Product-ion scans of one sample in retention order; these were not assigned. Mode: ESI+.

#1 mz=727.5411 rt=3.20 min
309.2093=14
323.2263=12
383.2477=6
443.2679=20
607.4982=17
667.5205=100
727.5399=13

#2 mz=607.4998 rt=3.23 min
301.1415=64
323.2250=100
329.2435=39
341.2397=2
549.3451=2
607.4966=92

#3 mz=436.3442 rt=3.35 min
113.1394=1
149.0229=39
167.0349=5
195.1270=1
217.0523=2
233.2260=1
261.0444=2
279.1512=2
279.1646=4
353.2036=2
355.3254=1
377.1309=8
377.2480=2
383.3289=5
391.2841=47
395.1048=2
395.2906=4
401.3368=16
418.3413=2
419.3082=3
419.3670=10
436.3440=100

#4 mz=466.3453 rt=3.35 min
59.0617=75
136.0437=3
149.1378=3
273.2626=2
312.3255=4
347.2980=4
384.3262=2
406.1874=4
406.2971=3
408.2951=100
413.2873=3
413.3316=3
425.3173=6
425.3738=4
431.3575=5
448.2944=2
448.3295=8
448.4028=7
449.3631=4
449.3957=12
449.4239=2

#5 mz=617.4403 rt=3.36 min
213.1109=3
225.1055=3
301.1404=100
339.2867=34
413.2670=2
454.3528=8
476.3829=3
582.4238=5
600.4456=4

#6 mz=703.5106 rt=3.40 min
89.0606=1
117.0891=1
177.1220=2
184.0704=2
199.1245=1
255.1543=1
313.1788=2
393.2937=2
397.2278=1
643.3421=3
643.3731=3
685.4528=2
694.9870=1
695.0123=1
695.4850=1
703.5069=100

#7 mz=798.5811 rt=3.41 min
149.0231=18
167.0334=6
261.1491=5
279.1609=7
391.2843=100
408.2980=31
417.2611=2
657.4694=2
762.5095=3
780.5201=8

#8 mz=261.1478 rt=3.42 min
54.9909=3
79.0587=5
88.1132=10
98.9757=100
99.9803=42
131.0890=3
135.1162=5
140.0015=30
141.0062=12
141.0380=8
142.0834=5
158.9646=3
158.9920=32
159.0155=7
159.0376=42
159.9942=5
160.0053=5
160.0351=33
199.0595=6
200.0617=10
201.0068=17
201.0613=17
201.0869=4
226.1569=8
226.1802=10
244.1074=2
244.1470=6
244.1934=2

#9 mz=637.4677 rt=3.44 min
57.0719=1
89.0618=3
124.0792=1
131.0683=1
133.0854=5
175.0927=1
177.1120=4
199.1208=1
221.1422=2
265.1701=1
279.1606=1
341.3385=1
358.3549=1
358.3732=1
359.3743=2
377.7975=1
496.4060=1
502.8145=2
577.3127=1
577.3857=1
606.4990=1
619.4506=1
620.4655=1
628.9530=13
629.4541=6
635.4437=1
637.4686=100

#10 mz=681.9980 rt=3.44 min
59.0642=1
80.0538=1
89.0600=2
117.0882=1
133.0842=4
177.1088=2
297.3117=2
341.3441=1
353.2219=1
404.3140=4
414.2564=1
536.4381=1
538.3195=1
547.3231=1
549.4814=3
562.3766=1
567.5750=2
597.2319=3
621.2567=4
622.2632=2
664.3641=2
664.4296=4
673.4975=17
681.9982=100

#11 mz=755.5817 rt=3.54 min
301.1457=2
365.1390=8
365.3032=21
397.2937=4
413.2675=100
572.5163=3
696.5074=3
737.4537=3
737.5029=4
738.5615=3
755.5764=79

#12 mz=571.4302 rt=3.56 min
59.0632=1
85.1029=1
89.0604=4
133.0842=7
155.1030=1
175.0943=1
177.1121=5
199.1175=1
221.1354=2
239.1455=1
243.1542=1
265.1564=2
301.1371=1
309.1958=1
341.3446=1
353.2180=1
371.2068=2
413.2480=2
413.2649=2
413.3028=1
436.7597=1
540.8943=2
547.3473=1
562.9194=18
563.4200=7
564.3577=2
569.6106=1
571.4265=100

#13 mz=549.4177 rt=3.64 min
89.0594=5
133.0855=8
155.0963=1
177.1100=7
199.1205=1
204.9814=2
221.1363=2
243.1511=1
265.1572=2
273.1181=2
297.3117=1
309.1967=1
317.1059=5
341.3378=3
353.2151=1
355.7945=1
362.2282=2
377.1357=2
385.3689=2
406.2465=3
414.7587=3
415.2611=2
489.2516=12
532.3808=1
532.4076=2
540.9025=26
541.4069=9
549.4169=100

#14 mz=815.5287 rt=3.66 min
184.0730=39
185.0737=6
323.2283=21
413.2647=67
414.2667=94
415.2696=57
457.2865=70
457.3403=6
630.5585=7
630.5825=8
656.4850=4
656.5026=6
674.5049=21
681.5325=10
753.2256=9
755.5264=4
755.5649=40
779.4956=4
779.5302=9
797.5434=100
797.6109=7

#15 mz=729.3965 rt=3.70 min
59.0628=4
149.0257=2
184.0784=2
301.1463=1
328.3110=1
338.3349=3
339.2075=4
339.2849=3
339.3397=4
347.2559=1
392.2893=2
401.3327=5
413.2621=2
451.2672=1
451.3610=1
451.4601=4
524.2664=2
594.2770=3
607.2132=1
634.2764=2
667.2756=2
669.2980=2
711.4269=4
711.4606=2
712.3463=14
712.3785=12
712.5276=4
729.3936=100

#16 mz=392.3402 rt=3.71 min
57.0715=2
71.0865=3
113.1335=2
149.0229=100
150.0261=50
167.0337=12
168.0365=6
262.1545=2
279.1585=4
280.1624=7
392.3350=4

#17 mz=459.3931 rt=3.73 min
59.0626=52
69.0474=5
88.1152=2
301.1378=15
410.3418=5
424.3918=2
424.4128=2
442.3516=8
459.3949=100

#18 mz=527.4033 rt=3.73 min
59.0619=18
88.1152=7
89.0602=11
115.0075=2
133.0871=8
161.1064=1
177.1078=3
177.1175=6
384.2373=9
385.3859=6
407.3381=2
407.3595=4
413.2661=8
467.4066=2
474.4189=4
492.4030=7
492.4541=29
510.3931=9
510.4425=18
518.8876=46
519.3967=2
519.4103=7
527.4062=100

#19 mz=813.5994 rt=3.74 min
184.0723=3
413.2657=100
628.5460=2

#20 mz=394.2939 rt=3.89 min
59.0629=6
71.0883=3
116.1440=8
133.0843=3
149.0239=30
150.0260=38
151.0279=41
152.0314=17
167.0392=2
168.0369=3
169.0400=6
195.1240=19
263.1529=2
281.1624=5
282.1718=6
293.1912=2
303.1873=7
352.2801=3
359.2667=3
359.2981=3
376.2630=7
377.2635=100
377.3239=25
377.3492=2

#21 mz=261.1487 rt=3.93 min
98.9754=100
99.9763=35
139.9998=17
141.0007=22
158.9980=9
159.0295=30
159.9931=6
160.0346=41
200.0255=7
201.0268=17
219.0865=4
226.1547=15

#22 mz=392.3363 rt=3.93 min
57.0728=2
71.0871=3
113.1319=3
149.0231=100
150.0265=50
167.0336=13
168.0368=7
262.1512=3
279.1596=4
280.1608=8

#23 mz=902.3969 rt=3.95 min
649.2113=6
689.2424=7
729.2745=3
767.2894=15
807.3206=13
882.5403=3
885.3669=100
886.3685=23
886.8942=14
887.0866=2
887.3255=7
887.7684=3
902.3929=13

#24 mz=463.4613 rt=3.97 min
58.0664=1
84.0881=1
88.1134=1
123.1179=3
204.1073=1
278.1325=1
307.2947=1
324.3218=1
342.0058=1
367.3391=1
384.3330=1
385.3447=5
390.3714=10
390.3971=2
403.3546=1
428.3816=1
445.3683=1
445.3871=1
446.3794=1
446.4120=1
446.4352=2
463.4621=100

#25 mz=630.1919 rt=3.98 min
101.1041=13
209.0307=14
213.1104=26
223.0695=17
267.0118=14
269.0004=8
281.0547=13
282.0525=15
343.0136=35
355.0780=24
356.0690=29
357.0642=100
371.1004=43
372.0987=19
373.0968=57
389.1084=10
445.1067=8
445.1298=8
447.1150=9
453.3604=8
467.3601=29
467.3859=14
483.3939=11
531.4210=20
595.1736=18
595.4235=15
613.4200=9
630.2000=57

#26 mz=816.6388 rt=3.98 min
133.0862=1
177.1129=1
184.0723=10
341.3054=4
353.2268=1
391.2452=1
395.3208=2
397.2567=1
425.2514=2
517.3896=1
639.5104=7
657.5067=12
667.5322=1
673.5115=1
674.5154=2
675.4998=4
675.5234=7
780.4844=2
780.5244=4
780.5423=2
780.5546=1
781.5516=1
798.5390=21
799.5403=2
799.5882=3
799.6276=3
816.6382=100

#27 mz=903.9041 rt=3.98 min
690.2465=2
768.2924=6
769.2969=7
808.3233=4
809.3277=6
885.3697=9
886.3694=54
887.3720=100
888.3738=8
903.8978=3

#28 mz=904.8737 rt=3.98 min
767.2893=2
768.2830=2
769.2964=5
770.2999=4
809.3279=4
810.3293=3
885.3677=26
886.3704=11
887.3742=46
888.3766=100
889.3776=3
904.8696=7

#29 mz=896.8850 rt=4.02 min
689.2373=3
767.2767=3
767.3041=3
807.3174=6
807.3420=4
808.3419=3
885.3702=97
886.3720=34
886.4257=3
887.3909=3
888.3879=5
888.8500=4
888.8965=3
890.3659=3
891.3836=100
891.4448=4
892.3719=31
896.8845=45

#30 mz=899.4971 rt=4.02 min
841.5679=7
882.5203=4
885.3681=19
887.3785=16
890.3491=4
890.3891=9
891.3727=100
892.3435=2
892.3883=26
893.3797=7
894.3988=5

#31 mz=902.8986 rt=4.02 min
649.2115=4
650.2155=4
689.2441=4
690.2470=4
767.2902=10
768.2936=12
807.3226=7
808.3243=10
883.5427=2
885.3672=83
886.3710=100
887.3683=23
888.3205=3
888.7731=14
902.8992=4

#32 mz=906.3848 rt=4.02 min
770.3010=2
771.3019=3
811.3339=3
885.3723=3
886.3713=8
887.3761=8
888.3768=8
889.3824=100

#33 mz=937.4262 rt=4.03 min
767.2788=2
767.3035=2
807.3304=4
885.3678=100
886.3712=29
902.3802=6
902.4099=4
907.3829=3
937.4324=5

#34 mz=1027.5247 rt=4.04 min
143.1160=16
143.1536=98
885.3723=20
886.3694=3
907.2917=2
907.3326=9
907.3655=7
907.4077=2
908.3605=12
967.3549=40
968.3624=5
983.3423=3
986.3370=4
1027.5123=100

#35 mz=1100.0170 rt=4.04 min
391.2848=3
885.3690=100
886.3749=31
887.3710=8
888.3877=4
902.3992=9
903.3953=3
904.4126=2
904.8398=2
904.8775=8
905.3796=9
907.3487=99
908.3495=15
908.3837=8
1100.0088=21

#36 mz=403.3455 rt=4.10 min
59.0650=2
95.0845=1
119.0830=2
131.0795=2
135.1226=2
147.1145=1
149.1304=1
159.1188=2
163.1401=6
171.1132=1
177.1305=3
204.1822=2
230.1630=2
247.2390=2
254.2005=2
259.1991=1
272.2108=1
343.1146=1
367.3262=6
367.3431=5
368.2941=3
368.3300=3
368.3452=3
385.3458=38
386.1912=2
386.3500=22
386.3951=2
403.3479=100

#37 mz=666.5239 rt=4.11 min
129.0545=8
147.0657=7
149.0229=3
155.0065=4
184.0755=12
205.0857=3
239.2333=3
241.1780=4
259.1953=11
265.9544=3
279.1556=12
371.3175=49
388.3333=11
388.3477=4
500.8497=2
525.5026=16
551.5051=100
604.2946=5
606.2565=3
631.4867=3
649.4784=5
666.5258=83

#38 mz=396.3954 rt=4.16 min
59.0626=74
118.1233=2
154.0296=2
155.0352=2
172.0374=2
284.1617=2
338.1949=1
338.3411=2
351.3533=2
378.3555=4
379.2460=2
379.2888=3
379.3269=2
379.3526=3
396.3945=100

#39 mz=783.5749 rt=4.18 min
184.0727=2
311.2595=3
359.2596=2
393.2979=100
401.2687=2
402.2777=2
413.2669=46
624.5074=5
765.5231=11
783.5652=99

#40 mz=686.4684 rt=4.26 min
113.1316=2
149.0217=35
167.0325=7
205.0856=8
261.1484=4
279.1584=34
391.2842=100
408.3082=4
686.4671=12

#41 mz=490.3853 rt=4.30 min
59.0625=4
83.0839=15
88.1163=6
100.1125=100
119.0840=3
149.0220=7
169.0841=10
199.1344=7
256.2641=8
274.1214=4
291.1615=4
298.2924=4
299.2634=4
318.1089=5
351.3218=27
391.2798=4
416.3437=8
417.3551=37
430.3759=5
432.3238=6
449.3286=6
455.3287=12
455.3647=17
472.2759=3
473.2426=3
473.2939=6
473.3537=10
473.4054=6

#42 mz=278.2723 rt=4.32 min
98.9762=3
121.0278=3
149.0225=100
158.0120=6
205.0863=14

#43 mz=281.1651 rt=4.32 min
98.9757=3
121.0283=5
122.0336=4
123.0339=4
149.0226=54
150.0255=65
151.0283=100
205.0839=5
206.0882=8
207.0900=16
281.1652=20

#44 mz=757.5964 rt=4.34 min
184.0732=6
301.1434=3
301.2179=3
365.2660=4
367.3076=5
367.3249=4
375.2534=4
376.2546=9
393.2756=4
398.1757=4
413.2677=100
429.1578=4
429.1779=8
479.3636=3
503.4552=4
516.2728=4
517.2576=2
598.4730=3
598.5038=3
616.4835=3
616.5130=6
639.3995=3
639.4328=5
695.2633=3
721.4709=3
721.5030=4
739.5095=25
739.5568=2

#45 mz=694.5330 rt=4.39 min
399.3337=3
415.2786=2
503.4482=13
579.5347=100
694.5406=25

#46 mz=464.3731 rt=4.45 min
59.0599=5
74.0981=100
88.1128=18
89.1190=4
171.1371=16
179.1080=3
302.1399=4
376.2549=2
386.3294=13
386.3565=24
403.3933=3
404.3513=5
404.3714=12
417.3269=5
419.3087=8
423.3196=13
429.2603=16
446.3686=22
446.8178=3
447.1625=11
447.3400=8
447.3645=5
447.4058=97

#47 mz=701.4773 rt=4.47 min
184.0835=2
311.1734=2
311.2565=100
400.2473=2
512.4112=2
683.4691=17

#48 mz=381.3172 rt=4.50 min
102.1291=12
103.1327=5
157.1017=5
171.1176=2
183.1168=3
185.1312=3
195.1204=2
197.1295=3
199.1418=4
209.1308=2
211.1471=7
213.1664=3
225.1650=6
237.1635=2
239.1815=3
243.1712=2
251.1800=3
253.1974=4
267.2091=3
279.2116=2
283.2392=2
293.2247=2
299.2344=5
321.2758=2
349.3120=2
363.3037=40
364.3155=2
381.3128=100

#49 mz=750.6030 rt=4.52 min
149.0192=2
163.0712=3
184.0722=14
301.1437=3
360.3229=3
391.2846=11
413.2660=100
609.4858=2

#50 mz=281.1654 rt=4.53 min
121.0289=4
122.0311=4
123.0330=2
149.0226=58
150.0265=75
151.0273=100
205.0904=4
206.0894=7
207.0915=16
281.1659=24

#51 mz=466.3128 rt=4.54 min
74.0935=4
76.0791=2
119.0847=19
119.0971=2
195.1211=1
293.1885=29
312.3245=2
371.2386=52
425.3267=11
425.3507=16
431.2466=18
434.3931=8
448.3432=3
448.4284=5
449.2671=1
449.3905=4
449.4089=12
466.3107=100

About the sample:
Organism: Mus musculus
Study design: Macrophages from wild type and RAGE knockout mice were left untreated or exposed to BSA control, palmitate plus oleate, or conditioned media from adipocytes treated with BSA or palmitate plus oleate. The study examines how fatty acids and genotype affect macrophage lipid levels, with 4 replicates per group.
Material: macrophages
Genotype: RAGE knockout
Method: QTOF positive mode
Treatment: adipocyte conditioned medium, BSA
Project: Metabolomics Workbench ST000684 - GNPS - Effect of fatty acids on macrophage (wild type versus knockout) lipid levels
